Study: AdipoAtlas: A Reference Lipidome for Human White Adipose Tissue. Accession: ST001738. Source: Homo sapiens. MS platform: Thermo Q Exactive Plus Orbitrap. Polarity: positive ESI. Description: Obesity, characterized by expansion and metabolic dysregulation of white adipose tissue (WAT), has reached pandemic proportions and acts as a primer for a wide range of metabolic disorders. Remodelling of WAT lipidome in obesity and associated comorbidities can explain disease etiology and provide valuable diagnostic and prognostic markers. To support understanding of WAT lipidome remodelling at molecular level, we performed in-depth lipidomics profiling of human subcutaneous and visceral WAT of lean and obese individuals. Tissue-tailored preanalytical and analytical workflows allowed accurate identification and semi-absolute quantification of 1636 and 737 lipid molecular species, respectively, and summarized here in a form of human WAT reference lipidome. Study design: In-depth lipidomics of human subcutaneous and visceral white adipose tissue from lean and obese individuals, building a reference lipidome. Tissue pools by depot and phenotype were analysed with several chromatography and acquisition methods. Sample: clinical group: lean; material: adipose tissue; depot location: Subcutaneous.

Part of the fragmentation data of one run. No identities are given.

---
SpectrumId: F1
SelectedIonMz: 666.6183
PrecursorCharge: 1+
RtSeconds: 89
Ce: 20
Mz: [55.9887, 57.0345, 59.0500, 89.0604, 95.9380, 97.8686, 110.9240, 117.0913, 133.0861, 144.0839, 175.1327, 206.8387, 410.2434, 440.3069, 502.8846]
ab: [1316, 1539, 10000, 2725, 1235, 1254, 1205, 7754, 1835, 1215, 3628, 1210, 1201, 1370, 1293]

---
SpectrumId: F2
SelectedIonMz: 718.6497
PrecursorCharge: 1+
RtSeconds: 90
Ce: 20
Mz: [50.0748, 89.0606, 125.8741, 133.0860, 206.0389, 255.2317, 537.3701]
ab: [3416, 9546, 3064, 10000, 3921, 7251, 3330]

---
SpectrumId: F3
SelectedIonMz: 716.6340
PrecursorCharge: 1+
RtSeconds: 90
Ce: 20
Mz: [59.0502, 87.0446, 89.0604, 101.0602, 133.0855, 177.1129, 227.1999, 273.8004, 339.7076, 533.1982]
ab: [3750, 3152, 4807, 10000, 2450, 2603, 3291, 2076, 1694, 1992]

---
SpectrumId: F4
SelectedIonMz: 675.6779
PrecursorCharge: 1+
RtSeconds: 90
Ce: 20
Mz: [57.9502, 58.0009, 59.0501, 85.0522, 89.0605, 116.0508, 117.0915, 133.0862, 158.1361, 175.1329, 227.2005, 228.2033, 299.2503, 303.9642, 373.1087, 413.1432, 436.9395, 563.9338]
ab: [751, 760, 1427, 739, 4143, 807, 2084, 3997, 811, 1056, 10000, 945, 819, 802, 841, 827, 828, 950]

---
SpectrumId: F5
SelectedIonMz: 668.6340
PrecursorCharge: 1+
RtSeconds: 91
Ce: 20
Mz: [89.0606, 117.0916, 133.0862, 148.1964, 180.0972, 199.1334, 255.2323, 256.2366]
ab: [4661, 5229, 5679, 2734, 3362, 6421, 10000, 3979]

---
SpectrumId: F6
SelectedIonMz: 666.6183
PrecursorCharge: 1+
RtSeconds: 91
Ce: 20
Mz: [59.0500, 62.0557, 89.0607, 117.0912, 133.0861, 175.1335, 177.1136, 227.2008, 255.2332, 574.2529]
ab: [10000, 1183, 2019, 7188, 2751, 3022, 1354, 2289, 1929, 1422]

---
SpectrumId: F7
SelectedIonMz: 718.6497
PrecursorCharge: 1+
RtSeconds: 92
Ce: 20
Mz: [59.0502, 69.0436, 89.0606, 133.0862, 227.2007, 255.2321, 392.0787, 530.7325]
ab: [4634, 3667, 8179, 10000, 6816, 6348, 4258, 4548]

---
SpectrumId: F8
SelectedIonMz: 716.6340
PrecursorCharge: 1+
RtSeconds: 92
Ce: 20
Mz: [59.0502, 79.0784, 89.0604, 98.0264, 101.0602, 117.0916, 133.0862, 134.9959, 139.1717, 153.9530, 181.0219, 227.2005, 356.3003, 545.9421]
ab: [3596, 1550, 3660, 1379, 10000, 4280, 3865, 1511, 1545, 2365, 1486, 3704, 1611, 1823]

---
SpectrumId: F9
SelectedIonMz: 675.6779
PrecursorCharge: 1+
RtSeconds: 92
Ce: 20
Mz: [59.0502, 71.0701, 71.0744, 71.0767, 87.0448, 89.0605, 117.0917, 133.0864, 175.1332, 177.1130, 227.2010, 343.9009, 530.7065, 536.3291, 541.4800, 594.6282]
ab: [2625, 10000, 3752, 2371, 1069, 2365, 2295, 2566, 1406, 1307, 3555, 820, 1202, 850, 858, 905]

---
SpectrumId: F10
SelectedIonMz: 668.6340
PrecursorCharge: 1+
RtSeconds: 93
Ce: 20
Mz: [89.0602, 133.0855, 222.9086, 227.2016, 255.2309, 409.3315]
ab: [5928, 5601, 5464, 8374, 10000, 5771]

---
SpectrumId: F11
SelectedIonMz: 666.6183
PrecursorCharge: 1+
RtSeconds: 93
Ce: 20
Mz: [59.0501, 73.0289, 85.9236, 87.0447, 89.0606, 96.9242, 115.0758, 117.0915, 118.0950, 133.0856, 175.1332, 177.1126, 233.1747, 255.2320, 549.8206, 634.8329]
ab: [10000, 1571, 1470, 2012, 3049, 1355, 2063, 7866, 1661, 1760, 3237, 1837, 2866, 2245, 1479, 1567]

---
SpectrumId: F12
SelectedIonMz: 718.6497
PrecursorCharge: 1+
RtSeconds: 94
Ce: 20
Mz: [52.9052, 59.8945, 89.0605, 104.0027, 108.0050, 108.9811, 133.0865, 223.2242]
ab: [3230, 3027, 7256, 3284, 2998, 2937, 10000, 3621]

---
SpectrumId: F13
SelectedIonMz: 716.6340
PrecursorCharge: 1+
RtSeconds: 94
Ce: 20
Mz: [59.0502, 87.0449, 89.0603, 96.0309, 97.1023, 101.0600, 117.0915, 133.0862, 137.1528, 177.1126, 179.7855, 227.2016, 277.1388, 457.5399, 509.5306]
ab: [5459, 2006, 3760, 1438, 1558, 10000, 2034, 4019, 1589, 2583, 1873, 3606, 1772, 1731, 2051]

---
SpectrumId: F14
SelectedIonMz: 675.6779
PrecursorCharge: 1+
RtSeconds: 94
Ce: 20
Mz: [54.9821, 59.0502, 89.0605, 115.0760, 117.0915, 133.0863, 186.8062, 195.1014, 227.2007, 580.4340, 623.8447, 631.4522]
ab: [3174, 9395, 7949, 3542, 10000, 5244, 3337, 3342, 7280, 3582, 3694, 4197]

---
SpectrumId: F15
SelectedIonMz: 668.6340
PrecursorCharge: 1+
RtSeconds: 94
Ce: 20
Mz: [59.0501, 71.0709, 71.0746, 89.0605, 103.8479, 117.0914, 199.1324, 255.2322, 634.1561]
ab: [602, 10000, 1296, 997, 537, 559, 1127, 770, 712]

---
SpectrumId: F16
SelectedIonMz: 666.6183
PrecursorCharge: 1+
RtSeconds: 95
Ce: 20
Mz: [57.0347, 59.0501, 109.0818, 115.0756, 117.0913, 133.0863, 175.1336, 227.2000, 507.4297]
ab: [1276, 10000, 1224, 1508, 7974, 1884, 3911, 2190, 1643]

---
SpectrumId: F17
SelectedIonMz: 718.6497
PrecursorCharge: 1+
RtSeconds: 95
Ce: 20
Mz: [76.0078, 133.0862, 227.1996, 341.1498, 368.6649, 528.2509]
ab: [4739, 10000, 6699, 5254, 5576, 5552]

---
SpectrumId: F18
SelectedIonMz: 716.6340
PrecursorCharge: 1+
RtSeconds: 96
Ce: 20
Mz: [59.0502, 89.0606, 101.0603, 117.0910, 133.0861, 226.0128, 227.2004, 473.4239, 474.6509, 475.5035, 635.8412]
ab: [3750, 3699, 10000, 2905, 3926, 1486, 4290, 1420, 1682, 1703, 1816]

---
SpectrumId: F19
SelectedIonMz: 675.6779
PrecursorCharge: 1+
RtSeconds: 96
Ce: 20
Mz: [59.0501, 89.0606, 117.0915, 133.0858, 156.8777, 175.1332, 338.1167, 395.1949]
ab: [8154, 4678, 10000, 4905, 3430, 5459, 3774, 4390]

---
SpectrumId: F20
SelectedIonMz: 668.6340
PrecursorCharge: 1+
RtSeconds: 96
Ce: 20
Mz: [117.0915, 133.0859, 180.2224, 199.1327, 209.1665, 227.2009, 485.1248, 556.7442, 597.7245]
ab: [9570, 6909, 6157, 9375, 6230, 10000, 7124, 7100, 7271]

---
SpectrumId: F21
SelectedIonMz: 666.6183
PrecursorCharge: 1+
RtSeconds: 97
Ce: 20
Mz: [52.9429, 59.0501, 71.0687, 71.0733, 71.0762, 73.0365, 117.0916, 118.0941, 121.9424, 133.0864, 175.1328, 233.1749, 561.9093]
ab: [927, 9731, 10000, 8223, 2201, 903, 5796, 1173, 1143, 2781, 3267, 2104, 1102]

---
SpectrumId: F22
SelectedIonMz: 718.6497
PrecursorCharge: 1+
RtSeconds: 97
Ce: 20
Mz: [89.0605, 101.0607, 133.0859, 177.1133, 186.9222, 448.0304]
ab: [5508, 3320, 10000, 3425, 2712, 2764]

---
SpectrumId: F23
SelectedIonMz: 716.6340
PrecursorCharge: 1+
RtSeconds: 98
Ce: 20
Mz: [59.0502, 73.0296, 89.0604, 101.0604, 117.0919, 133.0863, 146.0372, 177.1121, 227.2013]
ab: [5049, 1702, 2920, 10000, 2410, 5449, 1663, 1982, 5815]

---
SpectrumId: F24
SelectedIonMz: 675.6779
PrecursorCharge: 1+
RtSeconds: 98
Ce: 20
Mz: [59.0501, 65.9870, 89.0599, 117.0912, 150.9050, 151.0659, 177.1113, 204.1707, 227.2014]
ab: [10000, 2866, 3083, 6543, 2881, 3933, 3669, 3257, 3811]

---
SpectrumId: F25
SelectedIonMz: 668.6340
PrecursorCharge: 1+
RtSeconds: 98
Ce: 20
Mz: [54.9127, 59.0502, 133.0861, 143.0520, 167.1425, 199.1326, 205.2047, 227.1997, 264.3329, 315.7971, 522.0400, 614.7569]
ab: [5146, 8037, 7886, 6221, 5991, 8608, 5381, 10000, 5044, 5518, 5762, 5630]

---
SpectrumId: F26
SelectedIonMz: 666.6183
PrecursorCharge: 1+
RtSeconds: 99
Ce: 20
Mz: [51.0006, 59.0500, 78.0137, 117.0916, 133.0073, 133.0860, 175.1327, 233.1755, 367.2850, 504.5460]
ab: [1000, 10000, 1166, 6382, 1041, 1313, 2477, 1096, 1241, 1168]

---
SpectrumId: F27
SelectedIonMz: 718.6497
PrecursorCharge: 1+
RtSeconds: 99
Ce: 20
Mz: [89.0604, 101.0277, 133.0861, 292.9177, 295.1302, 306.2589, 404.7539, 709.1760]
ab: [4622, 2448, 10000, 3274, 2847, 3652, 3677, 3105]

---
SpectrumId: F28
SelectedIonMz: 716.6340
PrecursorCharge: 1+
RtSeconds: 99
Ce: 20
Mz: [59.0500, 69.0910, 89.0602, 101.0602, 103.0760, 117.0915, 133.0863, 159.9173, 177.1121, 227.2010, 278.8988, 309.2782, 446.3353, 483.8298]
ab: [5713, 1670, 7456, 10000, 2191, 4487, 5889, 1707, 3091, 7046, 1891, 2346, 2186, 2061]

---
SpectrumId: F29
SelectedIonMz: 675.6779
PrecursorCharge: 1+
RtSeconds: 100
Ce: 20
Mz: [59.0502, 60.8961, 117.0915, 133.0862, 175.1345, 271.8306, 421.0011]
ab: [7393, 2920, 10000, 3225, 4509, 3115, 3330]

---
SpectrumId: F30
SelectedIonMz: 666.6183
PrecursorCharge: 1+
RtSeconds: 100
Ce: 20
Mz: [59.0501, 79.0091, 117.0915, 133.0862, 175.1325, 233.1753]
ab: [10000, 863, 7231, 1311, 4556, 1935]

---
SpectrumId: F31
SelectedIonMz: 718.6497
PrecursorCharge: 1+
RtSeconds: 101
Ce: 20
Mz: [89.0604, 133.0860, 156.1987, 172.8331, 316.3838, 407.4390, 679.9878, 697.4748]
ab: [5259, 10000, 3506, 3813, 3557, 4761, 4175, 4814]

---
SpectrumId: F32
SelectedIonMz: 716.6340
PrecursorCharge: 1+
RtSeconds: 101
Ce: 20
Mz: [59.0500, 63.9629, 89.0603, 101.0602, 113.9171, 115.0757, 117.0911, 119.0841, 133.0868, 177.1120, 227.2002, 233.1765, 288.2399, 290.9813, 316.3102, 649.6219]
ab: [5806, 1790, 8159, 10000, 1964, 2327, 3645, 1937, 4001, 2416, 5103, 2166, 1677, 1803, 1849, 2167]

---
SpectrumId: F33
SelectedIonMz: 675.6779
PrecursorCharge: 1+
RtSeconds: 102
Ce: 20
Mz: [59.0501, 89.0604, 115.0760, 117.0912, 125.1474, 133.0861, 176.1355, 204.1455, 211.1823, 323.1860, 434.1902, 528.3004, 575.5432]
ab: [10000, 5928, 2673, 7739, 2065, 2871, 2771, 2323, 2527, 3342, 4612, 2646, 2346]

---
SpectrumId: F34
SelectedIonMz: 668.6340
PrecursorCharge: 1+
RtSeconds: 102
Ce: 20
Mz: [59.0503, 89.0605, 131.8546, 133.0865, 177.1945, 199.1326, 227.2011, 228.9435, 306.7115, 434.0235, 593.3011, 626.3929]
ab: [4148, 4524, 4185, 3677, 3242, 6616, 10000, 3306, 2998, 3208, 3970, 3601]

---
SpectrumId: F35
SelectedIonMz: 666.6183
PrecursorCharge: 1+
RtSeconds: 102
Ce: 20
Mz: [57.0344, 59.0501, 87.0447, 115.0759, 117.0917, 118.0953, 133.0859, 137.9100, 156.1395, 175.1332, 182.8323, 233.1745, 249.0985, 251.8332, 291.2171, 546.0756, 573.5821]
ab: [1840, 10000, 1064, 1449, 6411, 1073, 1114, 1007, 1132, 3062, 1107, 1207, 1068, 1077, 1079, 1046, 1000]

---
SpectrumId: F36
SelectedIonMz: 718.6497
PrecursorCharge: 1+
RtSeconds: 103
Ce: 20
Mz: [54.9149, 59.0502, 70.0415, 71.0675, 71.0720, 71.0751, 87.0445, 89.0603, 133.0862, 179.0815, 255.2315, 530.8139]
ab: [1078, 1229, 1016, 9604, 10000, 3254, 1114, 3357, 2344, 1111, 2211, 1262]

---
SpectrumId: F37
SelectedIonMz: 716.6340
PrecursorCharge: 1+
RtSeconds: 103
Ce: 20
Mz: [59.0474, 59.0501, 60.0531, 73.0656, 89.0605, 101.0604, 117.0913, 133.0865, 175.0400, 175.1333, 177.1127, 227.2011, 381.9279, 442.7821, 459.4012]
ab: [1519, 6538, 1570, 1774, 5518, 10000, 2932, 8008, 1705, 2040, 2959, 3716, 1957, 1689, 2222]

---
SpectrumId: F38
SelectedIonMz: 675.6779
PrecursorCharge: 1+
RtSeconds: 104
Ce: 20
Mz: [55.0761, 59.0501, 89.0605, 97.8527, 117.0914, 133.0861, 175.1331, 203.0278, 251.2224, 323.1866, 467.0802, 490.2491, 650.9414]
ab: [3164, 10000, 6763, 3062, 9336, 6172, 5815, 3232, 3459, 4534, 3369, 3833, 3696]

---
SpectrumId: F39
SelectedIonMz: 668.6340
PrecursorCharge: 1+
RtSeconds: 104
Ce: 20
Mz: [89.0600, 199.1328, 215.1287, 227.2001, 422.9354]
ab: [8154, 8281, 10000, 9453, 8887]

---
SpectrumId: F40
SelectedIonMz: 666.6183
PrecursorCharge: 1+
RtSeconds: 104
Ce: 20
Mz: [57.0348, 59.0501, 87.0448, 89.0603, 101.0964, 114.8388, 115.0758, 117.0915, 133.0862, 175.1330, 176.1373, 233.1739, 255.2329, 417.1049, 433.9572, 451.0971, 590.7767, 608.1605]
ab: [1135, 10000, 1301, 1047, 1155, 989, 2260, 6978, 2001, 3369, 1261, 1671, 1593, 1102, 1065, 1225, 1143, 1093]

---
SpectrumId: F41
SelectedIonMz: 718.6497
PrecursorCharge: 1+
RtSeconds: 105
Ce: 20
Mz: [87.0446, 89.0606, 133.0861, 139.9203, 204.1878, 224.2603, 238.1853, 255.2333, 366.8912, 568.4977, 630.4989]
ab: [3843, 7075, 10000, 3784, 4216, 3293, 3501, 8267, 4690, 3416, 4197]

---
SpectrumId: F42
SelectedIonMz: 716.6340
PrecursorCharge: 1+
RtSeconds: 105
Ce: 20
Mz: [59.0501, 71.0698, 71.0732, 81.9736, 87.0445, 89.0605, 101.0602, 117.0916, 133.0860, 177.1122, 227.2002, 361.7691, 440.5307]
ab: [1726, 10000, 1411, 490, 547, 2952, 3521, 1445, 3074, 1259, 806, 605, 775]

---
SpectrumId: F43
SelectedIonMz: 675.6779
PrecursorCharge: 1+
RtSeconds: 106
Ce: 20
Mz: [59.0502, 89.0605, 117.0917, 118.0950, 133.0865, 175.1331, 177.1115, 323.1855, 324.1894, 415.1701, 433.1853, 434.1912, 472.2426, 490.2493, 528.3043]
ab: [10000, 5537, 7803, 3171, 3542, 3374, 3171, 4146, 6777, 3145, 5449, 3940, 5195, 4741, 8618]

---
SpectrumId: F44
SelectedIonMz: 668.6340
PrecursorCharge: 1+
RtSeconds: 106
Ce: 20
Mz: [59.0502, 72.9390, 89.0604, 94.0815, 117.0919, 133.0862, 140.0463, 199.1325, 204.1429, 255.2319, 275.2768]
ab: [5127, 4126, 5376, 4514, 4995, 10000, 4375, 8569, 4192, 6279, 5034]

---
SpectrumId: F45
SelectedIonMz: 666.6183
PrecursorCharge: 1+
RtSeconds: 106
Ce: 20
Mz: [59.0501, 73.0292, 87.0444, 89.0605, 115.0752, 117.0913, 118.9683, 134.0914, 151.0783, 175.1332, 209.1342, 233.1744, 255.2318, 610.9268]
ab: [10000, 778, 853, 1891, 862, 5688, 854, 892, 1002, 2568, 871, 1410, 1016, 1064]

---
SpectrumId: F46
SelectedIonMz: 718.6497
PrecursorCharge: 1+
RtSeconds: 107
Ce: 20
Mz: [57.0708, 89.0603, 117.0912, 133.0863, 135.8382, 177.1121, 184.0729, 218.1086, 255.2314, 306.2138, 433.6983]
ab: [3040, 9424, 2771, 10000, 2776, 4382, 3213, 2847, 6279, 2993, 3616]

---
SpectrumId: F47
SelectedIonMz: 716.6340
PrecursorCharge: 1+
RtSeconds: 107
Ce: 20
Mz: [59.0501, 67.9119, 73.0293, 87.0446, 89.0605, 101.0602, 117.0913, 130.8502, 133.0863, 146.0937, 175.1324, 177.1125, 210.9142, 221.1390, 227.2003, 279.2277, 309.2790, 386.6700, 451.8067, 503.3062]
ab: [3926, 1125, 1635, 2000, 6313, 10000, 3274, 1296, 7539, 1349, 2095, 3267, 1394, 1338, 1536, 1456, 2356, 1342, 1248, 1794]

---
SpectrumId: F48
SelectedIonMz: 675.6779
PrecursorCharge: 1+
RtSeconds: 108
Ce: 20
Mz: [59.0501, 89.0604, 117.0914, 133.0861, 175.1328, 177.1126, 182.0982, 227.1998, 263.8456, 267.1210, 268.1289, 323.1859, 324.1880, 365.9364, 416.1791, 433.1829, 434.1896, 471.2341, 472.2385, 489.2481, 490.2529, 528.3023, 579.6384]
ab: [10000, 2739, 6929, 6353, 5396, 2749, 2322, 2676, 2747, 3235, 3333, 5591, 6987, 2290, 4319, 5654, 7393, 2917, 6880, 4153, 3035, 6362, 2443]

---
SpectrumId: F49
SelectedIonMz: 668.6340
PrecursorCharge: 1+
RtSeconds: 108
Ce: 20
Mz: [59.0501, 89.0605, 93.9211, 117.0913, 131.1503, 133.0859, 178.9359, 199.1328, 255.2316, 256.2349, 259.8269, 290.2255, 291.8226, 298.9941, 299.0276, 309.7979, 563.5051]
ab: [7163, 10000, 4109, 5737, 4109, 8188, 4297, 5493, 8413, 5415, 4299, 4192, 5151, 4810, 5176, 4666, 5308]

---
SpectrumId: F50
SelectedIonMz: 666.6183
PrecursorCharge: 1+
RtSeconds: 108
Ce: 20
Mz: [53.9106, 57.0344, 59.0501, 62.9569, 75.9546, 89.0606, 115.0761, 117.0914, 118.0932, 133.0861, 153.0144, 175.1332, 233.1746, 250.2843, 255.2315, 303.1700]
ab: [710, 930, 10000, 736, 738, 1437, 1494, 6611, 849, 1163, 879, 3518, 2219, 916, 1578, 983]

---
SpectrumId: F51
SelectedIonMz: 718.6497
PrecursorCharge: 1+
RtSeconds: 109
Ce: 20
Mz: [87.0447, 89.0606, 133.0863, 139.0762, 142.1246, 146.9489, 184.0729, 186.1945, 255.2332, 276.9750, 277.9788, 576.3163]
ab: [5396, 8936, 10000, 5093, 4214, 4529, 5957, 4871, 7637, 4832, 4824, 5220]
